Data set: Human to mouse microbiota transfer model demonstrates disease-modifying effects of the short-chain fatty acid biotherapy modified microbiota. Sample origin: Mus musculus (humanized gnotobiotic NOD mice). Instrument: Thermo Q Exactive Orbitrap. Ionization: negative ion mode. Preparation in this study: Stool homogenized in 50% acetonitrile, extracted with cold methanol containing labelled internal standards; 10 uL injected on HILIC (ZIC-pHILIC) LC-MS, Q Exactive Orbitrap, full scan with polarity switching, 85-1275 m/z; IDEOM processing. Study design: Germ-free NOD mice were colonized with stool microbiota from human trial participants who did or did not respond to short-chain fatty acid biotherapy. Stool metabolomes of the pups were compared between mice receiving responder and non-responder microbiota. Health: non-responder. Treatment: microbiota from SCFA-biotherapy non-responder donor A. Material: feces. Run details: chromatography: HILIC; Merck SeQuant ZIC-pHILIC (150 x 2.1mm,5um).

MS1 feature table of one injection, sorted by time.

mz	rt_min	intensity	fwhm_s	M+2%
272.0929	5.01	1.2e6	13	-
224.0924	5.01	1.1e6	37	-
202.5953	5.01	1.1e6	8	-
333.1475	5.01	1.1e6	15	-
86.3494	5.01	7.0e5	9	-
295.1298	5.03	2.6e6	10	-
353.1723	5.03	1.7e6	19	-
381.1913	5.03	1.6e6	12	-
426.1590	5.03	1.4e6	14	-
373.1871	5.03	1.1e6	6	-
308.1139	5.03	8.8e5	26	-
596.2392	5.06	2.0e6	17	-
299.1494	5.06	1.2e6	24	-
254.1017	5.06	1.2e6	37	-
256.0821	5.06	7.5e5	41	-
347.1352	5.06	7.3e5	18	-
305.1072	5.06	6.0e5	16	-
294.0977	5.08	9.7e5	83	-
219.1751	5.08	9.0e5	12	-
285.1343	5.08	6.9e5	28	-
255.0510	5.08	6.8e5	32	-
243.0885	5.08	5.9e5	5	-
267.2326	5.08	5.7e5	11	-
478.2928	5.08	4.5e5	24	-
338.1233	5.08	4.1e5	10	-
375.2743	5.08	4.0e5	8	-
465.3021	5.09	1.0e6	15	-
421.1601	5.09	9.3e5	18	-
238.0718	5.09	8.6e5	79	-
329.1043	5.09	8.5e5	17	-
226.1084	5.09	5.2e5	12	-
235.0618	5.09	5.0e5	20	-
639.1552	5.11	8.4e5	23	-
459.3749	5.11	7.7e5	41	-
569.3100	5.11	7.4e5	14	-
275.0770	5.11	6.1e5	20	-
285.0603	5.11	5.6e5	87	-
378.1188	5.11	5.4e5	26	-
361.0931	5.11	4.9e5	5	-
505.3510	5.11	4.0e5	26	-
556.3250	5.12	1.2e6	27	-
382.2309	5.12	8.3e5	18	-
335.1243	5.12	6.6e5	7	-
254.0537	5.12	3.8e5	5	-
236.0561	5.14	1.8e6	44	-
377.2174	5.14	8.2e5	25	-
472.3505	5.14	7.9e5	21	-
439.1872	5.14	6.1e5	18	-
348.1084	5.14	4.8e5	36	-
209.0455	5.14	4.7e5	34	-
285.1464	5.14	4.0e5	14	-
235.1699	5.14	3.8e5	35	-
457.3352	5.14	3.7e5	10	-
143.0711	5.14	3.5e5	8	-
208.0615	5.15	8.4e5	44	-
269.1023	5.15	8.1e5	39	-
252.0873	5.15	6.3e5	79	-
306.0977	5.15	4.8e5	21	-
265.0717	5.15	4.8e5	28	-
436.2823	5.15	4.7e5	27	-
289.6296	5.15	4.1e5	5	-
340.1586	5.15	3.5e5	7	-
228.0875	5.17	5.5e5	56	-
362.1242	5.17	4.2e5	18	-
407.1471	5.17	4.0e5	8	-
433.3317	5.17	3.9e5	25	-
269.0303	5.17	3.9e5	13	-
605.4047	5.18	9.8e5	47	-
201.0767	5.18	4.8e5	15	-
353.0869	5.18	4.3e5	11	-
305.0679	5.18	3.6e5	5	-
270.0981	5.20	7.3e5	27	-
377.0871	5.20	7.1e5	18	-
465.3246	5.20	6.7e5	15	-
222.5984	5.20	6.3e5	12	-
299.1268	5.20	3.5e5	38	-
258.0977	5.20	3.0e5	14	-
363.1460	5.21	5.7e5	18	-
315.1438	5.21	5.2e5	19	-
282.0975	5.21	4.5e5	49	-
379.1021	5.21	4.5e5	32	-
312.1082	5.21	4.0e5	30	-
211.0972	5.21	4.0e5	18	-
321.0977	5.21	3.9e5	36	-
501.3572	5.21	3.6e5	17	-
363.2169	5.21	3.4e5	22	-
375.1561	5.21	2.9e5	14	-
245.0483	5.23	5.9e5	14	-
262.0723	5.23	4.9e5	67	-
96.9695	5.23	4.7e5	86	-
114.0684	5.24	1.5e6	17	-
244.0823	5.24	8.5e5	53	-
291.0539	5.24	7.7e5	28	-
467.3365	5.24	5.2e5	61	-
554.1394	5.24	4.9e5	20	-
367.1020	5.24	4.5e5	38	-
302.1718	5.24	3.6e5	31	-
395.2064	5.24	3.4e5	5	-
240.1236	5.24	3.2e5	9	-
376.1034	5.26	4.9e5	22	-
451.3420	5.26	4.6e5	22	-
276.0542	5.26	4.1e5	15	-
181.0687	5.26	4.0e5	9	-
241.1074	5.26	3.7e5	59	-
619.4203	5.27	6.5e5	45	-
364.1032	5.27	5.5e5	12	-
304.0685	5.27	4.6e5	20	-
315.0514	5.27	3.8e5	15	-
206.0457	5.27	3.0e5	7	-
315.0711	5.27	3.0e5	5	-
517.2815	5.27	2.7e5	16	-
285.1125	5.29	9.1e5	22	-
230.1478	5.29	6.1e5	16	-
322.0932	5.29	5.6e5	18	-
319.5762	5.29	5.4e5	18	-
217.1079	5.29	5.4e5	74	-
315.1571	5.29	5.2e5	29	-
266.1031	5.29	4.5e5	34	-
265.1191	5.29	4.4e5	6	-
335.1247	5.29	4.4e5	26	-
347.0769	5.29	3.8e5	27	-
225.1605	5.29	3.8e5	30	-
300.1085	5.29	3.4e5	65	-
259.1184	5.29	3.4e5	10	-
435.3469	5.29	3.3e5	19	-
239.0927	5.29	3.3e5	9	-
303.0898	5.30	2.4e6	39	-
250.0718	5.30	8.5e5	78	-
257.0668	5.30	8.4e5	81	-
336.1082	5.30	5.5e5	21	-
195.0297	5.30	5.2e5	59	-
324.1079	5.30	4.6e5	26	-
491.3661	5.30	4.3e5	46	-
266.0666	5.30	4.2e5	36	-
224.0562	5.30	4.1e5	11	-
187.0973	5.30	4.0e5	18	-
243.0508	5.30	3.9e5	68	-
292.0826	5.30	3.9e5	31	-
352.1034	5.30	3.6e5	45	-
278.0665	5.30	3.5e5	9	-
273.0976	5.30	2.8e5	7	-
293.0667	5.32	1.8e6	35	-
283.0820	5.32	4.4e5	22	-
395.0973	5.32	4.4e5	31	-
216.0333	5.32	4.0e5	28	-
216.0874	5.32	3.9e5	15	-
267.2327	5.32	2.8e5	8	-
305.0875	5.32	2.8e5	5	-
270.0697	5.33	9.1e5	20	-
225.0877	5.33	6.1e5	38	-
341.0870	5.33	5.8e5	23	-
237.0770	5.33	5.4e5	29	-
609.1459	5.33	3.8e5	15	-
406.1606	5.33	3.6e5	6	-
475.3703	5.35	6.6e5	39	-
281.0665	5.35	6.3e5	51	-
213.0767	5.35	5.0e5	41	-
211.0611	5.35	4.7e5	84	-
350.2050	5.35	4.6e5	16	-
243.0876	5.35	4.6e5	75	-
295.2272	5.35	3.2e5	9	-
129.0556	5.36	1.7e6	37	-
295.0819	5.36	1.2e6	79	-
222.0770	5.36	3.8e5	31	-
297.0405	5.38	5.6e5	30	-
334.0932	5.38	5.1e5	24	-
271.1191	5.38	3.2e5	11	-
364.1862	5.38	3.1e5	7	-
242.0909	5.39	1.4e6	26	-
301.1437	5.39	7.5e5	57	-
125.8996	5.39	6.4e5	46	-
281.1277	5.39	4.2e5	13	-
279.0994	5.39	2.7e5	32	-
317.0679	5.39	2.0e5	7	-
209.0817	5.41	8.6e5	56	-
180.0664	5.41	5.0e5	36	-
138.0558	5.41	4.5e5	34	-
405.0490	5.41	4.4e5	65	-
305.0671	5.41	3.9e5	25	-
491.2619	5.41	3.0e5	6	-
580.3244	5.41	2.6e5	9	-
127.0761	5.41	2.3e5	6	-
481.3150	5.42	3.8e5	15	-
324.1291	5.42	3.7e5	7	-
90.9711	5.42	3.1e5	44	-
479.2991	5.42	3.0e5	5	-
457.3408	5.42	2.9e5	15	-
240.0600	5.42	2.8e5	6	-
237.1131	5.42	2.3e5	10	-
485.2216	5.44	3.4e5	6	-
355.1022	5.44	3.0e5	57	-
455.3516	5.44	3.0e5	7	-
150.0194	5.44	2.7e5	15	-
181.0688	5.44	2.5e5	4	-
297.0612	5.45	3.9e5	73	-
163.0398	5.45	3.2e5	15	-
221.0827	5.45	2.2e5	14	-
211.1336	5.47	3.3e5	27	-
289.1915	5.47	2.3e5	8	-
267.1597	5.47	2.0e5	14	-
